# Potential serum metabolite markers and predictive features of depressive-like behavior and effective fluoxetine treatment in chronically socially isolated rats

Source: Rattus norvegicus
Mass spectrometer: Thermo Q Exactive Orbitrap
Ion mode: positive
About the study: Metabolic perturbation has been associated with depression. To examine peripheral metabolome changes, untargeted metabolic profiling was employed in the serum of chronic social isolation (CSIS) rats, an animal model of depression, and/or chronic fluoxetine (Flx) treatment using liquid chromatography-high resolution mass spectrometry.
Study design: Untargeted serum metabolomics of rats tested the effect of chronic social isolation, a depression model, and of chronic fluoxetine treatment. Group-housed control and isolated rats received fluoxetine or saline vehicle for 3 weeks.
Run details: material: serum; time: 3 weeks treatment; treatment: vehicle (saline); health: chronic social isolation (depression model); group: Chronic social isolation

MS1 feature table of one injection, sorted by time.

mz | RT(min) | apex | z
155.081 | 16.63 | 3.1e4 | -
182.009 | 16.63 | 2.9e4 | -
156.101 | 16.63 | 2.5e4 | -
149.071 | 16.63 | 2.3e4 | -
238.027 | 16.63 | 2.1e4 | -
90.055 | 16.68 | 1.3e6 | -
88.076 | 16.68 | 9.8e5 | -
60.056 | 16.68 | 3.6e5 | -
213.120 | 16.68 | 1.1e5 | -
214.647 | 16.68 | 9.1e4 | -
239.148 | 16.68 | 5.7e4 | -
192.074 | 16.68 | 4.6e4 | -
83.071 | 16.68 | 3.6e4 | -
178.071 | 16.68 | 3.0e4 | -
152.081 | 16.68 | 2.4e4 | -
84.081 | 16.74 | 1.1e6 | -
171.076 | 16.74 | 2.7e4 | -
302.134 | 16.79 | 1.1e6 | 1
146.165 | 16.79 | 9.3e5 | -
114.066 | 16.79 | 5.8e5 | -
209.128 | 16.79 | 4.5e5 | -
221.149 | 16.79 | 4.4e5 | -
242.641 | 16.79 | 2.3e5 | 2
337.171 | 16.79 | 8.6e4 | -
257.303 | 16.79 | 2.4e4 | -
179.128 | 16.85 | 8.9e5 | 2
105.042 | 16.85 | 5.4e5 | -
357.249 | 16.85 | 4.4e5 | 1
227.113 | 16.85 | 2.5e5 | -
399.143 | 16.85 | 1.3e5 | -
131.082 | 16.85 | 1.3e5 | -
279.154 | 16.85 | 7.2e4 | -
83.052 | 16.85 | 6.3e4 | -
142.086 | 16.85 | 5.9e4 | -
180.102 | 16.85 | 3.0e4 | -
518.320 | 16.85 | 2.9e4 | -
174.081 | 16.85 | 2.5e4 | -
376.319 | 16.85 | 2.4e4 | -
83.075 | 16.85 | 2.1e4 | -
147.119 | 16.90 | 8.5e5 | -
169.094 | 16.90 | 5.5e5 | -
147.120 | 16.90 | 2.4e5 | -
147.103 | 16.90 | 1.5e5 | -
147.132 | 16.90 | 1.1e5 | -
337.181 | 16.90 | 7.0e4 | -
148.110 | 16.96 | 9.8e5 | -
191.076 | 16.96 | 7.3e5 | 1
293.217 | 16.96 | 7.1e5 | -
130.081 | 16.96 | 4.0e5 | -
130.090 | 16.96 | 3.6e5 | -
112.075 | 16.96 | 3.4e5 | -
130.091 | 16.96 | 3.3e5 | -
154.123 | 16.96 | 2.7e5 | -
90.094 | 16.96 | 2.6e5 | -
101.107 | 16.96 | 2.2e5 | -
359.163 | 16.96 | 2.1e5 | -
347.137 | 16.96 | 1.8e5 | -
369.249 | 16.96 | 1.7e5 | 1
524.370 | 16.96 | 1.6e5 | 1
315.199 | 16.96 | 1.6e5 | -
136.100 | 16.96 | 1.5e5 | -
247.037 | 16.96 | 1.5e5 | -
111.091 | 16.96 | 1.2e5 | -
527.251 | 16.96 | 8.0e4 | -
83.081 | 16.96 | 6.3e4 | -
185.630 | 16.96 | 5.3e4 | -
171.112 | 16.96 | 4.3e4 | -
331.164 | 16.96 | 3.7e4 | -
315.187 | 16.96 | 3.5e4 | -
242.058 | 16.96 | 3.4e4 | -
212.095 | 16.96 | 3.2e4 | -
102.034 | 16.96 | 2.5e4 | -
242.284 | 16.96 | 2.2e4 | -
90.055 | 17.01 | 1.0e6 | -
76.039 | 17.01 | 2.3e5 | -
280.091 | 17.01 | 3.5e4 | -
127.086 | 17.01 | 3.1e4 | -
83.040 | 17.07 | 5.2e4 | -
74.060 | 17.12 | 4.6e5 | -
123.594 | 17.12 | 3.6e5 | -
205.154 | 17.12 | 3.0e5 | 1
121.068 | 17.12 | 9.9e4 | -
268.163 | 17.12 | 6.9e4 | -
229.154 | 17.12 | 6.3e4 | -
117.102 | 17.12 | 4.5e4 | -
241.129 | 17.18 | 1.1e6 | -
88.076 | 17.18 | 9.9e5 | -
204.134 | 17.18 | 2.8e5 | -
226.116 | 17.18 | 1.6e5 | -
246.133 | 17.18 | 4.3e4 | -
187.144 | 17.18 | 4.0e4 | -
83.074 | 17.18 | 3.6e4 | -
210.112 | 17.18 | 1.8e4 | -
60.045 | 17.23 | 2.9e5 | -
76.039 | 17.23 | 2.2e5 | -
260.196 | 17.23 | 7.8e4 | -
83.069 | 17.23 | 6.6e4 | -
331.147 | 17.23 | 5.7e4 | -
126.066 | 17.23 | 5.7e4 | -
141.102 | 17.23 | 4.9e4 | -
152.026 | 17.23 | 3.6e4 | -
275.207 | 17.23 | 3.0e4 | -
255.003 | 17.23 | 3.0e4 | -
164.066 | 17.23 | 2.7e4 | -
156.102 | 17.23 | 2.5e4 | -
171.076 | 17.23 | 2.3e4 | -
178.086 | 17.23 | 2.3e4 | -
124.082 | 17.23 | 2.2e4 | -
75.057 | 17.23 | 1.9e4 | -
118.122 | 17.23 | 1.8e4 | -
265.186 | 17.29 | 7.8e5 | -
144.982 | 17.29 | 7.2e5 | -
164.074 | 17.29 | 7.0e5 | -
177.061 | 17.29 | 5.9e5 | 1
128.070 | 17.29 | 5.2e5 | 1
155.079 | 17.29 | 4.3e5 | -
102.055 | 17.29 | 4.3e5 | -
190.156 | 17.29 | 3.8e5 | -
144.138 | 17.29 | 3.4e5 | -
134.094 | 17.29 | 2.3e5 | -
67.042 | 17.29 | 2.2e5 | -
61.029 | 17.29 | 1.7e5 | -
319.105 | 17.29 | 1.3e5 | -
233.021 | 17.29 | 1.2e5 | -
331.132 | 17.29 | 1.1e5 | -
71.068 | 17.29 | 1.1e5 | -
97.076 | 17.29 | 1.0e5 | -
309.150 | 17.29 | 9.4e4 | -
117.067 | 17.29 | 5.7e4 | -
139.086 | 17.29 | 3.1e4 | -
520.507 | 17.29 | 2.8e4 | -
160.075 | 17.29 | 2.8e4 | -
68.049 | 17.29 | 2.7e4 | -
138.066 | 17.29 | 2.3e4 | -
170.117 | 17.29 | 2.1e4 | -
89.042 | 17.29 | 1.9e4 | -
109.071 | 17.29 | 1.7e4 | -
154.050 | 17.34 | 2.8e4 | -
92.110 | 17.34 | 2.5e4 | -
344.227 | 17.34 | 2.1e4 | -
166.122 | 17.34 | 1.7e4 | -
244.129 | 17.40 | 4.4e5 | 1
221.092 | 17.40 | 2.7e4 | -
153.113 | 17.45 | 2.7e5 | -
136.087 | 17.45 | 3.4e4 | -
228.007 | 17.45 | 2.0e4 | -
195.057 | 17.45 | 1.9e4 | -
144.982 | 17.51 | 7.5e5 | -
213.098 | 17.51 | 7.5e4 | -
112.099 | 17.51 | 4.5e4 | -
232.117 | 17.51 | 2.2e4 | -
195.993 | 17.51 | 2.1e4 | -
195.160 | 17.62 | 8.0e4 | -
260.171 | 17.62 | 6.0e4 | -
101.061 | 17.62 | 1.8e4 | -
141.113 | 17.67 | 2.9e5 | -
354.931 | 17.67 | 2.0e4 | -
115.054 | 17.67 | 1.7e4 | -
163.107 | 17.73 | 1.9e5 | -
145.097 | 17.73 | 3.0e4 | -
176.113 | 17.73 | 2.9e4 | -
169.097 | 17.73 | 1.9e4 | -
188.091 | 17.73 | 1.8e4 | -
96.057 | 17.73 | 1.7e4 | -
170.165 | 17.78 | 2.3e5 | -
362.180 | 17.84 | 1.9e4 | -
61.029 | 17.89 | 1.8e5 | -
123.091 | 17.89 | 4.3e4 | -
204.123 | 17.89 | 2.2e4 | -
148.060 | 17.89 | 2.2e4 | -
376.320 | 17.89 | 2.0e4 | -
380.255 | 17.89 | 1.8e4 | -
165.112 | 17.89 | 1.8e4 | -
64.016 | 17.95 | 1.0e6 | -
105.042 | 17.95 | 9.6e5 | -
114.066 | 17.95 | 5.4e5 | -
151.625 | 17.95 | 4.4e5 | 2
128.070 | 17.95 | 4.4e5 | -
60.056 | 17.95 | 3.7e5 | -
189.134 | 17.95 | 1.9e5 | -
256.299 | 17.95 | 1.3e5 | -
240.105 | 17.95 | 9.3e4 | -
295.149 | 17.95 | 9.2e4 | -
226.951 | 17.95 | 9.0e4 | -
97.039 | 17.95 | 7.6e4 | -
222.085 | 17.95 | 4.5e4 | -
132.003 | 17.95 | 3.6e4 | -
100.072 | 17.95 | 2.8e4 | -
133.063 | 17.95 | 2.1e4 | -
193.143 | 17.95 | 1.8e4 | -
144.982 | 18.00 | 7.9e5 | -
150.058 | 18.00 | 1.0e5 | -
171.138 | 18.00 | 6.5e4 | -
250.177 | 18.00 | 5.6e4 | -
83.081 | 18.00 | 4.7e4 | -
144.081 | 18.00 | 3.3e4 | -
130.142 | 18.00 | 3.3e4 | -
216.922 | 18.00 | 3.1e4 | -
522.354 | 18.00 | 3.0e4 | -
158.081 | 18.00 | 2.8e4 | -
222.148 | 18.00 | 2.7e4 | -
170.117 | 18.00 | 2.6e4 | -
132.987 | 18.00 | 2.4e4 | -
152.107 | 18.00 | 2.3e4 | -
119.060 | 18.00 | 2.2e4 | -
406.328 | 18.00 | 1.9e4 | -
170.081 | 18.00 | 1.9e4 | -
228.268 | 18.00 | 1.9e4 | -
238.081 | 18.00 | 1.8e4 | -
230.247 | 18.00 | 1.8e4 | -
300.201 | 18.00 | 1.8e4 | -
518.320 | 18.00 | 1.7e4 | -
130.159 | 18.06 | 6.5e5 | -
141.113 | 18.06 | 3.5e5 | -
137.101 | 18.06 | 6.9e4 | -
152.070 | 18.06 | 5.9e4 | -
192.102 | 18.06 | 2.0e4 | -
137.107 | 18.06 | 2.0e4 | -
162.091 | 18.06 | 1.9e4 | -
136.048 | 18.06 | 1.8e4 | -
156.072 | 18.06 | 1.7e4 | -
331.147 | 18.11 | 3.3e5 | 1
232.140 | 18.11 | 1.9e5 | -
114.055 | 18.11 | 1.4e5 | -
353.128 | 18.11 | 1.1e5 | -
83.041 | 18.11 | 4.2e4 | -
273.144 | 18.11 | 3.1e4 | -
149.071 | 18.11 | 2.2e4 | -
195.057 | 18.11 | 2.1e4 | -
101.079 | 18.17 | 3.4e5 | -
291.154 | 18.17 | 2.3e5 | -
189.073 | 18.17 | 5.7e4 | -
761.933 | 18.17 | 5.1e4 | 2
100.079 | 18.17 | 4.5e4 | -
100.072 | 18.17 | 4.4e4 | -
139.098 | 18.22 | 4.5e5 | -
122.071 | 18.22 | 5.1e4 | -
101.073 | 18.22 | 2.4e4 | -
113.963 | 18.22 | 1.9e4 | -
107.967 | 18.28 | 5.9e4 | -
164.920 | 18.28 | 4.1e4 | -
142.948 | 18.28 | 1.9e4 | -
134.060 | 18.28 | 1.7e4 | -
102.080 | 18.33 | 1.7e4 | -
213.159 | 18.39 | 3.6e4 | -
125.015 | 18.44 | 5.3e5 | -
60.056 | 18.44 | 4.1e5 | -
100.112 | 18.44 | 1.0e5 | -
127.050 | 18.44 | 2.7e4 | -
150.091 | 18.44 | 2.3e4 | -
118.122 | 18.44 | 2.1e4 | -
210.112 | 18.44 | 2.0e4 | -
152.036 | 18.44 | 1.9e4 | -
134.063 | 18.44 | 1.8e4 | -
242.283 | 18.44 | 1.7e4 | -
167.081 | 18.44 | 1.7e4 | -
206.152 | 18.50 | 1.2e6 | 2
127.012 | 18.50 | 1.7e5 | -
180.065 | 18.50 | 3.6e4 | -
174.112 | 18.50 | 2.0e4 | -
142.938 | 18.50 | 1.7e4 | -
392.286 | 18.50 | 1.7e4 | -
161.128 | 18.55 | 3.7e4 | -
270.977 | 18.55 | 3.4e4 | -
61.040 | 18.61 | 1.1e6 | -
130.159 | 18.61 | 7.1e5 | -
171.149 | 18.61 | 4.5e5 | -
114.066 | 18.61 | 4.5e5 | -
112.112 | 18.61 | 1.5e5 | 1
155.122 | 18.61 | 8.0e4 | -
238.111 | 18.61 | 7.8e4 | -
124.076 | 18.61 | 5.4e4 | -
88.050 | 18.61 | 4.4e4 | -
91.095 | 18.61 | 4.2e4 | -
235.089 | 18.61 | 3.3e4 | -
121.974 | 18.61 | 2.3e4 | -
222.055 | 18.61 | 2.1e4 | -
760.577 | 18.61 | 2.1e4 | -
163.133 | 18.61 | 2.0e4 | -
252.078 | 18.61 | 1.7e4 | -
207.057 | 18.66 | 8.0e5 | 1
166.041 | 18.66 | 4.7e5 | 1
124.039 | 18.66 | 2.0e5 | -
76.076 | 18.66 | 6.5e4 | -
80.948 | 18.66 | 6.2e4 | -
178.122 | 18.66 | 5.0e4 | -
201.990 | 18.66 | 3.3e4 | -
256.175 | 18.66 | 2.8e4 | -
75.055 | 18.66 | 2.6e4 | -
164.930 | 18.66 | 2.6e4 | -
89.059 | 18.66 | 2.4e4 | -
139.123 | 18.66 | 2.4e4 | -
202.122 | 18.66 | 2.4e4 | -
106.086 | 18.66 | 2.3e4 | -
236.164 | 18.66 | 2.2e4 | -
213.982 | 18.66 | 2.2e4 | -
118.086 | 18.72 | 1.7e6 | -
104.107 | 18.72 | 1.4e6 | -
132.102 | 18.72 | 1.0e6 | -
74.060 | 18.72 | 5.2e5 | -
141.113 | 18.72 | 3.2e5 | -
173.078 | 18.72 | 2.9e5 | -
156.149 | 18.72 | 2.4e5 | -
130.134 | 18.72 | 2.2e5 | -
125.107 | 18.72 | 1.3e5 | -
69.045 | 18.72 | 1.2e5 | -
113.107 | 18.72 | 7.2e4 | -
163.030 | 18.72 | 5.8e4 | -
228.232 | 18.72 | 4.8e4 | -
172.144 | 18.72 | 4.2e4 | -
72.044 | 18.72 | 2.5e4 | -
148.060 | 18.72 | 2.0e4 | -
228.007 | 18.72 | 1.9e4 | -
113.059 | 18.72 | 1.7e4 | -
88.076 | 18.77 | 1.3e6 | -
90.091 | 18.77 | 7.4e5 | -
129.138 | 18.77 | 3.6e5 | -
114.091 | 18.77 | 2.9e5 | -
90.976 | 18.77 | 1.8e5 | -
96.044 | 18.77 | 1.6e5 | -
158.964 | 18.77 | 9.8e4 | -
239.097 | 18.77 | 4.5e4 | -
249.105 | 18.77 | 4.2e4 | -
168.065 | 18.77 | 3.7e4 | -
215.125 | 18.77 | 2.8e4 | -
128.082 | 18.77 | 2.7e4 | -
148.935 | 18.77 | 2.6e4 | -
168.076 | 18.77 | 2.5e4 | -
394.300 | 18.77 | 2.4e4 | -
98.096 | 18.77 | 2.1e4 | -
184.144 | 18.77 | 2.1e4 | -
165.028 | 18.77 | 1.9e4 | -
144.138 | 18.77 | 1.8e4 | -
783.569 | 18.77 | 1.8e4 | -
148.075 | 18.77 | 1.8e4 | -
126.102 | 18.82 | 9.7e5 | 1
109.076 | 18.82 | 2.2e5 | -
238.115 | 18.82 | 3.1e4 | -
148.993 | 18.82 | 2.3e4 | -
172.058 | 18.82 | 1.9e4 | -
189.080 | 18.82 | 1.8e4 | -
117.138 | 18.93 | 1.2e6 | 1
72.081 | 18.93 | 6.6e5 | -
147.168 | 18.93 | 1.6e5 | -
187.126 | 18.93 | 1.7e4 | -
130.086 | 18.99 | 3.8e5 | -
135.003 | 18.99 | 1.4e5 | -
206.073 | 18.99 | 2.9e4 | -
123.091 | 18.99 | 2.4e4 | -
155.081 | 18.99 | 2.4e4 | -
277.200 | 18.99 | 2.2e4 | -
129.070 | 18.99 | 2.0e4 | -
143.154 | 19.04 | 3.3e4 | -
126.127 | 19.04 | 2.3e4 | -
115.094 | 19.04 | 2.2e4 | -
153.102 | 19.04 | 2.2e4 | -
317.218 | 19.10 | 3.9e4 | -
83.048 | 19.10 | 1.8e4 | -
874.446 | 19.15 | 1.5e5 | 2
875.197 | 19.15 | 6.3e4 | -
128.950 | 19.15 | 2.0e4 | -
188.175 | 19.21 | 1.8e5 | -
874.195 | 19.21 | 7.0e4 | -
151.031 | 19.21 | 2.4e4 | -
178.990 | 19.21 | 1.7e4 | -
146.165 | 19.26 | 1.7e6 | -
84.057 | 19.26 | 3.8e5 | -
874.696 | 19.26 | 1.5e5 | -
880.190 | 19.26 | 2.3e4 | -
129.138 | 19.32 | 3.0e5 | -
83.055 | 19.32 | 7.2e4 | -
123.080 | 19.32 | 4.6e4 | -
875.448 | 19.32 | 4.2e4 | -
123.091 | 19.32 | 2.6e4 | -
879.940 | 19.32 | 2.5e4 | -
242.925 | 19.32 | 2.0e4 | -
149.059 | 19.32 | 1.7e4 | -
160.181 | 19.43 | 5.5e4 | -
121.065 | 19.43 | 1.7e4 | -
130.159 | 19.48 | 6.2e5 | -
60.056 | 19.48 | 3.4e5 | -
122.079 | 19.48 | 7.4e4 | -
222.068 | 19.48 | 7.0e4 | -
252.126 | 19.48 | 2.9e4 | -
137.071 | 19.48 | 2.9e4 | -
209.946 | 19.48 | 2.8e4 | -
167.106 | 19.48 | 1.8e4 | -
113.090 | 19.54 | 1.4e5 | -
126.091 | 19.54 | 3.4e4 | -
165.046 | 19.54 | 2.8e4 | -
372.318 | 19.54 | 2.7e4 | -
123.091 | 19.54 | 2.7e4 | -
132.081 | 19.54 | 2.4e4 | -
121.974 | 19.54 | 2.3e4 | -
210.112 | 19.54 | 2.2e4 | -
166.107 | 19.54 | 2.1e4 | -
202.107 | 19.54 | 2.0e4 | -
92.110 | 19.54 | 1.9e4 | -
133.032 | 19.54 | 1.7e4 | -
138.055 | 19.59 | 4.0e4 | -
